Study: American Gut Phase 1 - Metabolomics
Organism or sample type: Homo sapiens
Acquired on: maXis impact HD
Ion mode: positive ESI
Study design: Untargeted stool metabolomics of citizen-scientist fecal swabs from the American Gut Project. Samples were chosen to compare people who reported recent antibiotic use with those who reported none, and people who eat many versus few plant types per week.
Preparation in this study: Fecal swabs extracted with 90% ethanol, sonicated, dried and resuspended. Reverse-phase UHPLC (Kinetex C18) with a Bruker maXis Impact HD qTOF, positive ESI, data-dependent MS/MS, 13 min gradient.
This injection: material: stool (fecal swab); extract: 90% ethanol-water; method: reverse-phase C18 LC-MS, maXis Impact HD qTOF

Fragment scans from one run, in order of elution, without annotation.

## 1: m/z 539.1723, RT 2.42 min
mass/charge: 137.0614; 150.1326; 195.0618; 196.0672; 333.0180; 352.1442; 371.1540; 377.1450; 380.1974; 409.1698; 419.2265; 420.2240; 430.2208; 439.2441; 447.1421; 495.1067; 501.5000; 535.0055; 537.1378; 537.2205; 537.2551; 539.1728
Abund: 2; 2; 2; 1; 1; 2; 2; 2; 2; 2; 14; 3; 2; 3; 2; 2; 2; 2; 2; 3; 3; 100

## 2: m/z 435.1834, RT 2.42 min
mass/charge: 99.0805; 117.0706; 148.0800; 150.0850; 164.0728; 184.0958; 194.0307; 223.9422; 229.0765; 255.0836; 271.1149; 273.0583; 280.1375; 296.1244; 349.1855; 361.1446; 396.9162; 413.2359; 414.9943; 433.1677; 433.2389; 435.1844
Abund: 10; 11; 12; 11; 10; 13; 9; 9; 15; 9; 9; 13; 12; 11; 11; 9; 11; 10; 12; 10; 10; 100

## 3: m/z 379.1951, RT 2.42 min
mass/charge: 86.0993; 128.1064; 132.0718; 159.8579; 163.0849; 191.0639; 203.0887; 213.1254; 229.1207; 233.1550; 250.1035; 272.9874; 273.1553; 288.1747; 319.1297; 319.3595; 346.9947; 357.1176; 371.6576; 377.1502; 377.1840; 379.1962
Abund: 4; 6; 5; 7; 7; 4; 4; 5; 4; 4; 5; 4; 4; 4; 5; 4; 5; 6; 6; 14; 7; 100

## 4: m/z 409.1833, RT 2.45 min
mass/charge: 95.0879; 140.0604; 158.9671; 202.0421; 207.0571; 227.1486; 229.1493; 232.1159; 245.0874; 251.0743; 251.1405; 274.3434; 292.1402; 311.0802; 326.2509; 328.1184; 344.1329; 353.2424; 405.2746; 407.1867; 407.2088; 409.1820
Abund: 1; 1; 1; 1; 1; 1; 1; 2; 1; 2; 1; 1; 1; 1; 1; 1; 1; 1; 1; 2; 2; 100

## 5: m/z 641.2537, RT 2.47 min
mass/charge: 89.0592; 133.0854; 134.0891; 156.0111; 157.0133; 177.1122; 221.1392; 271.0320; 272.0348; 283.1743; 327.2027; 371.2274; 372.2309; 373.2325
Abund: 16; 20; 2; 9; 2; 9; 3; 12; 1; 2; 2; 100; 18; 3

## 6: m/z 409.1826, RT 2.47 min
mass/charge: 121.0275; 136.0743; 176.0066; 177.0455; 188.1200; 205.0896; 206.0878; 233.0844; 239.9556; 251.0799; 260.0873; 271.2820; 273.0327; 279.1258; 305.1189; 349.1822; 350.1926; 351.1936; 352.2806; 407.1874; 407.3807; 409.1841
Abund: 1; 1; 1; 1; 1; 1; 1; 1; 1; 1; 1; 1; 1; 1; 1; 6; 2; 1; 1; 51; 1; 100

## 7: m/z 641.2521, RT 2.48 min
mass/charge: 89.0594; 133.0854; 156.0117; 177.1122; 221.1387; 271.0317; 272.0365; 273.0323; 283.1751; 327.2044; 371.2275; 372.2314; 373.2344
Abund: 13; 18; 9; 9; 2; 10; 1; 1; 2; 2; 100; 18; 2

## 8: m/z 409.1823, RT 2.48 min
mass/charge: 349.1831; 350.1888; 407.1889; 409.1851
Abund: 13; 2; 100; 22

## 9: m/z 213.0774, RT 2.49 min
mass/charge: 137.9641; 139.0351; 139.0506; 141.0214; 147.0392; 147.9828; 148.0544; 152.0611; 155.0432; 159.0455; 160.0442; 161.0638; 180.0007; 182.0593; 183.0795; 184.0915; 190.0643; 191.0634; 192.1170; 205.0164; 207.0527; 213.0776
Abund: 5; 6; 19; 5; 17; 5; 7; 7; 5; 5; 8; 25; 5; 9; 43; 7; 7; 9; 7; 8; 11; 100

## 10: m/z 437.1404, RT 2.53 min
mass/charge: 118.0754; 139.1132; 157.0143; 184.0979; 196.1302; 197.0078; 213.8156; 221.0711; 249.0953; 250.1176; 251.1019; 297.0807; 308.1107; 348.1858; 350.0679; 366.1760; 379.1273; 380.0601; 402.1231; 435.1992; 435.2808; 437.1384
Abund: 5; 3; 3; 5; 3; 3; 4; 3; 4; 4; 4; 4; 4; 3; 4; 4; 6; 5; 4; 12; 6; 100

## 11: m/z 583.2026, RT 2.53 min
mass/charge: 119.0865; 177.1183; 189.1319; 191.0732; 203.1690; 219.0993; 276.1545; 287.1431; 290.0428; 319.1743; 381.1781; 437.1467; 463.2534; 481.2617; 482.2585; 483.2747; 503.1206; 522.8932; 528.9160; 568.1836; 581.2444; 583.1996
Abund: 2; 2; 3; 2; 3; 2; 2; 2; 2; 3; 2; 2; 18; 4; 2; 2; 2; 2; 2; 3; 3; 100

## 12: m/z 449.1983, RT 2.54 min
mass/charge: 120.0800; 166.0509; 173.0851; 175.0764; 213.0727; 213.1534; 226.0885; 238.1105; 249.0459; 256.1007; 274.1067; 277.1753; 294.0175; 324.0269; 328.0707; 337.1583; 359.1532; 364.1469; 409.7982; 412.2306; 430.2723; 449.2008
Abund: 4; 4; 4; 4; 5; 4; 4; 5; 4; 5; 4; 4; 4; 5; 4; 4; 4; 4; 4; 4; 4; 100

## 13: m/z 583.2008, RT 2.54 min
mass/charge: 80.9493; 99.0460; 187.1143; 202.1263; 242.0792; 245.1360; 264.0088; 292.0220; 344.0863; 364.1611; 375.1970; 419.2318; 424.9972; 427.1754; 449.0953; 463.2521; 480.5665; 481.2635; 482.2605; 483.2573; 536.1275; 583.1992
Abund: 5; 5; 5; 4; 4; 6; 6; 5; 8; 4; 7; 5; 4; 8; 6; 9; 6; 20; 8; 5; 6; 100

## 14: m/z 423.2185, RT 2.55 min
mass/charge: 126.0532; 132.1012; 176.0755; 363.1601; 364.1722; 406.6587; 413.3219; 421.0838; 421.1681; 421.2387; 423.2200
Abund: 1; 2; 2; 12; 2; 1; 1; 1; 100; 1; 34

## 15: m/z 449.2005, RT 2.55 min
mass/charge: 120.0804; 124.0893; 144.9580; 241.1482; 261.1053; 263.1151; 263.7062; 272.0576; 281.0650; 302.1275; 305.6737; 310.1427; 315.1780; 345.0630; 349.1738; 362.6848; 420.0013; 432.1458; 447.1739; 447.2275; 447.2805; 449.2024
Abund: 6; 7; 5; 5; 5; 6; 7; 6; 6; 6; 5; 7; 6; 9; 5; 6; 5; 7; 8; 6; 6; 100

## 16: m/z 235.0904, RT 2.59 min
mass/charge: 89.0598; 96.0036; 116.9658; 134.9741; 138.0340; 142.9561; 147.0374; 148.0119; 149.0405; 160.0451; 161.0501; 176.9858; 179.0018; 182.0590; 183.0560; 190.0859; 204.0715; 205.0153; 213.0749; 222.0146; 229.1088; 235.0916
Abund: 13; 3; 4; 2; 5; 3; 59; 3; 3; 19; 3; 7; 12; 16; 5; 3; 11; 13; 8; 4; 3; 100

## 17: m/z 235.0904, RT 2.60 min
mass/charge: 83.0679; 116.9650; 138.0327; 146.0396; 147.0374; 160.0448; 160.9908; 161.0656; 179.0017; 181.0573; 182.0583; 183.0749; 203.0193; 203.0742; 204.0706; 205.0152; 205.0903; 213.0730; 214.0801; 223.0212; 233.0357; 235.0920
Abund: 3; 3; 12; 3; 18; 16; 4; 5; 6; 3; 15; 6; 3; 3; 8; 4; 4; 7; 3; 3; 3; 100

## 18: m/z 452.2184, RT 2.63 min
mass/charge: 393.2094; 394.2129; 395.2159; 452.2183
Abund: 59; 11; 3; 100

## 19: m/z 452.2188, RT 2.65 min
mass/charge: 393.2102; 394.2147; 452.2167
Abund: 57; 16; 100

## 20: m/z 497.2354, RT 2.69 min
mass/charge: 86.0998; 133.0869; 189.0448; 192.1193; 197.0567; 216.0953; 219.1131; 233.0704; 236.1272; 249.1238; 277.1013; 289.0971; 333.1422; 350.8254; 368.0456; 373.8432; 397.1144; 405.4576; 457.2316; 480.2037; 495.2442; 497.2356
Abund: 1; 1; 1; 1; 1; 1; 1; 1; 1; 1; 1; 1; 1; 1; 1; 1; 1; 1; 1; 1; 2; 100

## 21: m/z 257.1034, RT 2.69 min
mass/charge: 134.0331; 135.0336; 138.0312; 147.0375; 148.0402; 160.0458; 160.9929; 176.0543; 179.0015; 182.0594; 202.9964; 204.0738; 205.0169; 205.0725; 220.1004; 226.2777; 231.0378; 234.0852; 235.0860; 248.0320; 249.0420; 257.1031
Abund: 6; 7; 22; 25; 8; 44; 10; 5; 16; 32; 4; 10; 26; 6; 5; 4; 7; 6; 16; 7; 18; 100

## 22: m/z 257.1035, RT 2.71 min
mass/charge: 97.0977; 116.9615; 132.9597; 134.0298; 138.0324; 139.0126; 146.0412; 147.0369; 160.0453; 161.0481; 178.9998; 182.0588; 182.0866; 203.0125; 203.0761; 204.0696; 205.0165; 226.0925; 235.0852; 249.0394; 250.0432; 257.1041
Abund: 4; 5; 4; 5; 10; 4; 5; 51; 26; 6; 9; 30; 4; 5; 3; 22; 16; 4; 11; 12; 4; 100

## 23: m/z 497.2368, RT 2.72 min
mass/charge: 437.2352; 438.2381; 495.2415; 497.2377
Abund: 11; 3; 100; 18

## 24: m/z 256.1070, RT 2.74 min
mass/charge: 132.0760; 137.0335; 146.0422; 147.0397; 161.0668; 168.0535; 174.0565; 178.9958; 181.0612; 182.0563; 183.0783; 195.0612; 205.0189; 205.0928; 207.0485; 218.1090; 227.1061; 238.1112; 239.1449; 249.0454; 251.0806; 256.1083
Abund: 4; 5; 5; 15; 15; 4; 4; 6; 8; 10; 23; 6; 5; 6; 6; 6; 6; 7; 4; 6; 7; 100

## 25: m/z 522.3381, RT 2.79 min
mass/charge: 87.0433; 89.0591; 90.0625; 131.0702; 133.0853; 134.0889; 175.0963; 177.1116; 178.1154; 221.1381; 265.1649; 271.1310; 309.1897; 327.2029; 353.2162; 415.2539; 459.2798; 503.3062; 504.3092; 505.3118; 520.3325; 522.3373
Abund: 4; 46; 2; 2; 49; 3; 2; 25; 2; 8; 5; 7; 3; 2; 2; 2; 3; 100; 22; 6; 90; 4

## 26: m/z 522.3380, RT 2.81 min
mass/charge: 87.0437; 89.0592; 90.0618; 131.0701; 133.0854; 134.0886; 175.0953; 177.1117; 178.1155; 221.1380; 265.1634; 271.1297; 283.1744; 309.1897; 353.2169; 415.2517; 459.2803; 503.3066; 504.3096; 505.3130; 520.3328; 522.3383
Abund: 3; 42; 2; 2; 48; 3; 2; 22; 2; 9; 4; 4; 2; 3; 2; 3; 3; 100; 22; 5; 85; 5

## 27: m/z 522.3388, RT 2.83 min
mass/charge: 87.0442; 89.0592; 90.0618; 131.0693; 133.0855; 134.0894; 175.0953; 177.1121; 178.1163; 221.1384; 265.1630; 283.1755; 309.1893; 327.1999; 353.2170; 415.2541; 459.2791; 503.3061; 504.3092; 505.3132; 520.3329; 522.3376
Abund: 3; 38; 2; 2; 43; 3; 1; 23; 2; 8; 3; 2; 3; 2; 2; 2; 3; 100; 25; 5; 87; 5

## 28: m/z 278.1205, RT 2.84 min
mass/charge: 89.0596; 91.0223; 110.0590; 142.9798; 146.0405; 160.0451; 161.0622; 162.0579; 164.0529; 168.0496; 174.0690; 178.9999; 183.0792; 203.0797; 204.0755; 205.0920; 213.9262; 226.0886; 227.1040; 234.0840; 245.1218; 278.1190
Abund: 6; 7; 6; 7; 9; 5; 6; 6; 6; 6; 10; 8; 18; 8; 5; 14; 8; 9; 20; 5; 6; 100

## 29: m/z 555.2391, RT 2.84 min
mass/charge: 437.2365; 438.2383; 495.2396; 496.2444; 553.2473; 555.2462
Abund: 4; 1; 13; 2; 100; 14

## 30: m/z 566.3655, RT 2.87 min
mass/charge: 87.0439; 89.0593; 90.0624; 131.0695; 133.0855; 134.0885; 175.0963; 177.1118; 178.1155; 221.1375; 265.1648; 283.1727; 293.1445; 309.1921; 353.2180; 459.2786; 503.3054; 547.3326; 548.3363; 549.3387; 564.3591; 566.3648
Abund: 3; 34; 2; 2; 36; 2; 1; 15; 2; 5; 2; 1; 1; 3; 2; 1; 2; 67; 17; 4; 100; 6
